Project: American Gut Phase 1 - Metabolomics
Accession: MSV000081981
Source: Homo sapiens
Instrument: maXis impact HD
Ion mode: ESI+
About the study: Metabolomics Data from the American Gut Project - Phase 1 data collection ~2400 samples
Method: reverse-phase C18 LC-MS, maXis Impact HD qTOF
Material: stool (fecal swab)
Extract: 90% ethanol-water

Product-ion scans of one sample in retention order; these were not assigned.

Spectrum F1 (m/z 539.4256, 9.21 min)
{87.040, 20} | {256.237, 13} | {282.273, 29} | {284.286, 13} | {299.304, 15} |
{519.494, 11} | {537.253, 14} | {537.472, 14} | {537.546, 72} | {539.429, 100}

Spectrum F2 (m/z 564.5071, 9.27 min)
{111.114, 9} | {282.280, 100} | {283.279, 12} | {299.307, 21} | {309.325, 14} |
{310.309, 92} | {311.314, 18} | {327.338, 15} | {561.316, 25} | {562.328, 15}

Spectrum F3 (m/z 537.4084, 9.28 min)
{87.042, 26} | {267.002, 12} | {281.288, 17} | {282.278, 100} | {283.283, 22} |
{284.291, 14} | {285.993, 12} | {299.306, 26} | {311.289, 19} | {535.493, 12}

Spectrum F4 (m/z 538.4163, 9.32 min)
{87.042, 27} | {88.045, 16} | {146.891, 19} | {149.063, 20} | {260.000, 27} |
{282.277, 74} | {299.305, 46} | {536.581, 60} | {536.626, 20} | {538.423, 100}

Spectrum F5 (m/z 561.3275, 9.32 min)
{87.043, 10} | {124.083, 20} | {195.107, 15} | {282.276, 48} | {308.302, 11} |
{310.307, 47} | {325.329, 12} | {327.333, 17} | {559.380, 100} | {561.324, 90}

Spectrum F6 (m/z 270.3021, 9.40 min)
{85.099, 54} | {133.061, 65} | {179.942, 87} | {201.158, 68} | {218.177, 100} |
{253.112, 46}

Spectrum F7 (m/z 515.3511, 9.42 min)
{87.039, 14} | {176.961, 15} | {195.204, 8} | {262.251, 12} | {337.329, 7} |
{443.355, 8} | {469.299, 9} | {471.085, 7} | {512.515, 8} | {515.348, 100}

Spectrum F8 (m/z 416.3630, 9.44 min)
{150.066, 9} | {151.074, 52} | {152.078, 6} | {175.144, 8} | {185.129, 6} |
{189.165, 6} | {191.108, 26} | {192.105, 6} | {414.294, 30} | {416.363, 100}

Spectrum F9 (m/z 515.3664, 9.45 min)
{81.067, 49} | {98.977, 36} | {157.115, 37} | {171.132, 44} | {176.958, 36} |
{256.264, 76} | {474.377, 30} | {509.905, 29} | {512.490, 100} | {513.344, 30}

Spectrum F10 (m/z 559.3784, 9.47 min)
{124.088, 30} | {252.271, 14} | {264.264, 61} | {265.251, 15} | {282.280, 24} |
{300.282, 12} | {544.502, 32} | {557.404, 12} | {557.529, 25} | {559.381, 100}

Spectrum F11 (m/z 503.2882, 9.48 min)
{138.052, 7} | {319.118, 10} | {385.332, 6} | {399.229, 6} | {411.280, 14} |
{428.363, 5} | {457.260, 9} | {501.338, 17} | {503.285, 100}

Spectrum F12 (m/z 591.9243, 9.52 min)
{226.010, 36} | {227.195, 80} | {283.260, 44} | {311.298, 43} | {313.273, 100} |
{314.273, 35} | {339.291, 88} | {577.521, 62} | {588.404, 39} | {589.422, 41}

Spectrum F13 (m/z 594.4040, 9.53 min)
{227.202, 20} | {255.229, 8} | {310.307, 14} | {313.270, 47} | {314.274, 9} |
{339.287, 21} | {340.294, 8} | {577.517, 17} | {592.414, 11} | {594.409, 100}

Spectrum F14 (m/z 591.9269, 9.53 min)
{227.200, 43} | {228.205, 32} | {255.228, 65} | {283.261, 46} | {313.267, 59} |
{339.288, 61} | {589.347, 54} | {589.422, 32} | {590.370, 30} | {591.920, 100}

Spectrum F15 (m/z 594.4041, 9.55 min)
{87.041, 7} | {227.196, 6} | {283.256, 7} | {310.310, 10} | {313.269, 8} |
{339.291, 18} | {577.521, 7} | {591.919, 8} | {592.421, 13} | {594.405, 100}

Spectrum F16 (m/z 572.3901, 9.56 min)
{195.209, 13} | {227.190, 11} | {243.114, 7} | {255.158, 6} | {427.283, 6} |
{569.920, 6} | {570.422, 11} | {570.528, 10} | {570.553, 9} | {572.390, 100}

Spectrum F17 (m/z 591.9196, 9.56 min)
{227.200, 93} | {255.236, 72} | {262.267, 53} | {283.272, 65} | {310.312, 65} |
{313.273, 90} | {339.292, 100} | {588.871, 64} | {589.348, 68} | {589.415, 75}

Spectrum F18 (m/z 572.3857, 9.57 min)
{159.128, 38} | {165.166, 40} | {227.203, 100} | {236.240, 43} | {429.375, 58} |
{548.247, 36} | {569.319, 65} | {569.915, 43} | {570.418, 50} | {570.522, 46}

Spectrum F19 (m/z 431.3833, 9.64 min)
{98.982, 100} | {116.991, 23} | {141.051, 10} | {159.112, 10} | {165.090, 61} |
{174.136, 10} | {189.097, 12} | {203.106, 10} | {429.277, 23} | {429.373, 62}

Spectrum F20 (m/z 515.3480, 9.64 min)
{87.046, 100} | {89.028, 59} | {182.090, 64} | {274.265, 57} | {336.797, 68} |
{470.340, 70} | {490.140, 80} | {512.184, 59} | {512.513, 82} | {513.516, 73}

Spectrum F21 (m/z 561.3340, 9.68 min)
{117.096, 9} | {137.136, 11} | {193.123, 9} | {310.302, 13} | {331.202, 10} |
{426.377, 9} | {516.323, 13} | {559.381, 100} | {559.527, 10} | {561.326, 84}

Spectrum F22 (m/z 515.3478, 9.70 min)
{85.025, 10} | {209.147, 7} | {256.263, 7} | {351.948, 10} | {359.716, 8} |
{431.350, 8} | {512.506, 10} | {513.338, 13} | {513.519, 8} | {515.354, 100}

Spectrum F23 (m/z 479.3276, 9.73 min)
{97.098, 9} | {98.982, 100} | {227.193, 8} | {267.163, 6} | {270.309, 10} |
{311.128, 14} | {330.207, 8} | {435.351, 16} | {436.374, 18} | {479.321, 95}

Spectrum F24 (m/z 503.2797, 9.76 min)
{87.117, 8} | {258.242, 5} | {304.750, 6} | {326.157, 6} | {417.430, 6} |
{457.286, 6} | {458.287, 8} | {501.277, 8} | {501.353, 10} | {503.282, 100}

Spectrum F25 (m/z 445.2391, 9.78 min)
{165.094, 6} | {307.294, 5} | {341.172, 11} | {372.229, 5} | {399.235, 17} |
{400.240, 8} | {428.358, 7} | {443.294, 18} | {443.349, 6} | {445.239, 100}

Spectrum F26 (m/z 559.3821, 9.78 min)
{87.040, 23} | {117.090, 10} | {124.087, 11} | {125.084, 11} | {211.152, 15} |
{393.205, 15} | {538.524, 15} | {556.364, 14} | {556.525, 13} | {559.378, 100}

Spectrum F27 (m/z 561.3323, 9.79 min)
{87.041, 8} | {130.050, 7} | {255.246, 7} | {457.275, 20} | {515.318, 19} |
{516.310, 10} | {543.376, 9} | {559.315, 12} | {559.379, 92} | {561.328, 100}

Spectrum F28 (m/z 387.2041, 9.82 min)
{89.060, 13} | {121.063, 7} | {225.088, 8} | {297.166, 7} | {309.246, 5} |
{327.187, 7} | {341.189, 10} | {342.214, 5} | {385.244, 21} | {387.199, 100}

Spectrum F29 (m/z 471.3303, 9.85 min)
{150.052, 7} | {194.046, 8} | {311.188, 9} | {370.228, 8} | {422.351, 7} |
{469.267, 8} | {471.327, 100}

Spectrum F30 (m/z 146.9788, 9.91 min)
{86.097, 6} | {122.961, 5} | {123.962, 100} | {131.959, 6} | {133.957, 24} |
{146.978, 42}

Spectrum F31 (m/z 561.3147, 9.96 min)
{183.060, 8} | {226.120, 8} | {252.270, 10} | {264.268, 12} | {515.326, 14} |
{516.322, 8} | {546.503, 7} | {558.360, 8} | {559.374, 100} | {559.521, 7}

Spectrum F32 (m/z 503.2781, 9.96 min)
{101.068, 8} | {268.115, 7} | {389.156, 7} | {399.237, 9} | {400.229, 11} |
{437.201, 13} | {457.245, 7} | {457.286, 17} | {501.338, 19} | {503.281, 100}

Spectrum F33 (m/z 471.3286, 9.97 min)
{84.936, 5} | {171.968, 7} | {322.994, 5} | {334.105, 8} | {344.155, 7} |
{418.281, 6} | {424.340, 4} | {469.308, 11} | {469.367, 4} | {471.326, 100}

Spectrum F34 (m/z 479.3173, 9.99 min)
{98.979, 58} | {102.087, 56} | {124.939, 51} | {227.201, 46} | {267.170, 44} |
{283.258, 46} | {285.797, 32} | {311.132, 44} | {419.235, 37} | {477.313, 100}

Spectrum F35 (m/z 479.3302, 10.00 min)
{98.983, 100} | {116.995, 47} | {158.963, 53} | {183.063, 34} | {226.949, 47} |
{253.133, 32} | {267.180, 38} | {283.262, 36} | {311.129, 52} | {435.367, 33}

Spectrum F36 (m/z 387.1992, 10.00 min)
{89.055, 6} | {122.085, 7} | {124.082, 6} | {311.285, 8} | {341.189, 12} |
{371.228, 7} | {385.151, 7} | {385.218, 15} | {385.300, 10} | {387.197, 100}

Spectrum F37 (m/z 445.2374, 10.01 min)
{107.962, 9} | {139.075, 9} | {175.130, 8} | {177.161, 8} | {356.177, 11} |
{399.232, 13} | {443.248, 8} | {443.297, 45} | {443.330, 20} | {445.239, 100}

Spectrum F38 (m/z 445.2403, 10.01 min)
{307.264, 9} | {309.206, 7} | {373.155, 6} | {388.352, 7} | {399.209, 6} |
{399.249, 9} | {442.381, 6} | {443.293, 18} | {443.333, 27} | {445.241, 100}

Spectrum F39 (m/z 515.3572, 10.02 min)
{90.975, 5} | {142.019, 4} | {283.269, 7} | {292.799, 6} | {311.318, 9} |
{469.305, 9} | {513.339, 6} | {513.410, 5} | {513.512, 9} | {515.353, 100}

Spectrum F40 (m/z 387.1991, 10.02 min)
{82.944, 8} | {140.168, 7} | {283.145, 6} | {336.048, 7} | {341.123, 9} |
{341.187, 5} | {385.258, 20} | {385.286, 17} | {385.691, 5} | {387.200, 100}

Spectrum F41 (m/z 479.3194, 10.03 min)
{100.986, 7} | {124.935, 15} | {142.946, 7} | {176.974, 9} | {231.958, 8} |
{312.134, 7} | {320.180, 6} | {412.341, 8} | {463.387, 6} | {479.325, 100}

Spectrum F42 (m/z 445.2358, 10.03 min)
{157.117, 6} | {195.099, 5} | {207.035, 4} | {240.070, 6} | {399.235, 7} |
{443.261, 6} | {443.298, 22} | {445.240, 100}

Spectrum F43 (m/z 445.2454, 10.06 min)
{96.083, 6} | {99.084, 6} | {181.128, 7} | {197.071, 6} | {399.240, 6} |
{427.751, 6} | {442.312, 7} | {443.297, 25} | {443.440, 6} | {445.242, 100}

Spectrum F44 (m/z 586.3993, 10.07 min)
{165.159, 29} | {200.157, 34} | {305.243, 29} | {311.285, 37} | {478.342, 34} |
{582.858, 90} | {583.387, 100} | {583.463, 31} | {583.556, 29} | {584.461, 30}

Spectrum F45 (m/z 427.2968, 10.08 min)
{107.086, 12} | {165.085, 11} | {190.098, 6} | {190.963, 8} | {191.181, 6} |
{193.118, 9} | {232.208, 6} | {384.904, 7} | {387.287, 6} | {427.302, 100}

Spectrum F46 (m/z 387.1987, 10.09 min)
{133.084, 5} | {177.112, 11} | {298.816, 9} | {341.184, 10} | {343.194, 9} |
{371.219, 11} | {385.262, 35} | {387.197, 100}

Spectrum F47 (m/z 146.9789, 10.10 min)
{105.950, 4} | {121.966, 3} | {123.962, 100} | {131.960, 4} | {133.956, 10} |
{146.980, 14}

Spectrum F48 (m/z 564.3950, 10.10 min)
{282.282, 12} | {299.307, 9} | {309.325, 13} | {310.311, 9} | {311.303, 10} |
{457.278, 12} | {515.310, 8} | {561.319, 100} | {562.331, 61} | {562.391, 9}

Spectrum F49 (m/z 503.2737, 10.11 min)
{228.203, 5} | {233.177, 7} | {311.292, 8} | {312.666, 7} | {443.330, 5} |
{457.268, 13} | {458.473, 9} | {501.294, 8} | {501.339, 15} | {503.279, 100}

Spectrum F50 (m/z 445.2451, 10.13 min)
{117.086, 5} | {125.134, 9} | {139.107, 5} | {353.154, 12} | {389.294, 5} |
{399.236, 8} | {429.333, 5} | {443.298, 33} | {443.352, 7} | {445.240, 100}

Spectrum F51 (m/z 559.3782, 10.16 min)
{87.042, 16} | {120.942, 9} | {177.113, 6} | {203.126, 6} | {288.942, 8} |
{515.338, 24} | {544.354, 8} | {546.355, 7} | {557.368, 19} | {559.381, 100}

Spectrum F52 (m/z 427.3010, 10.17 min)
{162.066, 7} | {365.177, 8} | {413.284, 8} | {424.013, 5} | {425.226, 4} |
{425.281, 6} | {427.301, 100}

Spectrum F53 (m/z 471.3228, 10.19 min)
{120.087, 4} | {157.094, 6} | {161.134, 10} | {176.105, 8} | {203.032, 6} |
{283.170, 8} | {305.158, 6} | {469.223, 6} | {469.330, 6} | {471.329, 100}

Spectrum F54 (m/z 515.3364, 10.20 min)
{133.085, 50} | {137.015, 72} | {256.254, 43} | {443.336, 38} | {447.150, 36} |
{469.306, 71} | {512.379, 90} | {512.518, 79} | {513.348, 100} | {513.520, 84}

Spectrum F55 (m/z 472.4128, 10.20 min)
{179.180, 100} | {235.830, 50} | {293.001, 50} | {307.111, 69} | {325.286, 66} |
{381.226, 81} | {412.402, 53} | {420.008, 63} | {469.302, 59} | {472.417, 94}

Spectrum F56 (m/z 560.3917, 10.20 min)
{293.281, 24} | {364.131, 26} | {515.312, 87} | {516.322, 25} | {517.327, 37} |
{543.549, 36} | {553.005, 25} | {557.386, 23} | {558.374, 26} | {560.389, 100}

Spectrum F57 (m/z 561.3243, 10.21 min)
{200.098, 4} | {267.153, 15} | {282.277, 5} | {310.308, 9} | {457.281, 5} |
{515.326, 22} | {559.382, 100} | {559.466, 6} | {559.542, 10} | {561.326, 97}

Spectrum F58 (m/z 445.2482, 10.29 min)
{117.087, 23} | {139.073, 34} | {148.934, 33} | {224.944, 26} | {282.886, 34} |
{305.207, 18} | {387.182, 29} | {399.247, 44} | {443.016, 24} | {443.294, 100}

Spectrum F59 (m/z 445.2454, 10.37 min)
{157.147, 18} | {267.109, 26} | {341.193, 39} | {357.189, 26} | {392.706, 30} |
{399.237, 38} | {404.963, 34} | {438.944, 17} | {443.295, 100} | {443.339, 64}

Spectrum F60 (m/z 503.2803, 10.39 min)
{74.924, 7} | {196.949, 5} | {334.967, 7} | {436.980, 6} | {443.349, 5} |
{484.248, 11} | {500.363, 5} | {501.340, 17} | {501.370, 10} | {503.279, 100}

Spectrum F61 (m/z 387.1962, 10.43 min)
{133.084, 4} | {259.176, 5} | {263.331, 6} | {283.149, 14} | {341.193, 6} |
{344.199, 5} | {385.249, 19} | {385.290, 5} | {387.198, 100}

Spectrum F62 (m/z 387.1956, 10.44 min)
{283.155, 4} | {325.199, 7} | {341.196, 9} | {344.198, 4} | {370.391, 5} |
{385.256, 25} | {387.198, 100}

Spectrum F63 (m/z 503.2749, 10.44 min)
{168.077, 52} | {220.172, 31} | {399.230, 61} | {418.998, 56} | {457.279, 100} |
{461.987, 52} | {471.318, 38} | {500.470, 39} | {501.358, 72} | {501.530, 33}

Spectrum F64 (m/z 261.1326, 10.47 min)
{134.091, 6} | {201.161, 4} | {211.869, 6} | {261.130, 100}

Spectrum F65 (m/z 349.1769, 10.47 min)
{232.207, 6} | {301.215, 6} | {318.212, 9} | {346.791, 5} | {347.179, 11} |
{349.181, 100}

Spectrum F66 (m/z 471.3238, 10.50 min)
{133.082, 5} | {147.120, 4} | {201.958, 4} | {302.077, 4} | {404.033, 5} |
{423.338, 5} | {424.319, 7} | {469.304, 5} | {469.344, 9} | {471.328, 100}

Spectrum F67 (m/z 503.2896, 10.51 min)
{144.985, 6} | {361.148, 6} | {399.230, 6} | {455.467, 6} | {457.272, 15} |
{501.246, 10} | {501.301, 11} | {501.368, 24} | {501.409, 12} | {503.286, 100}
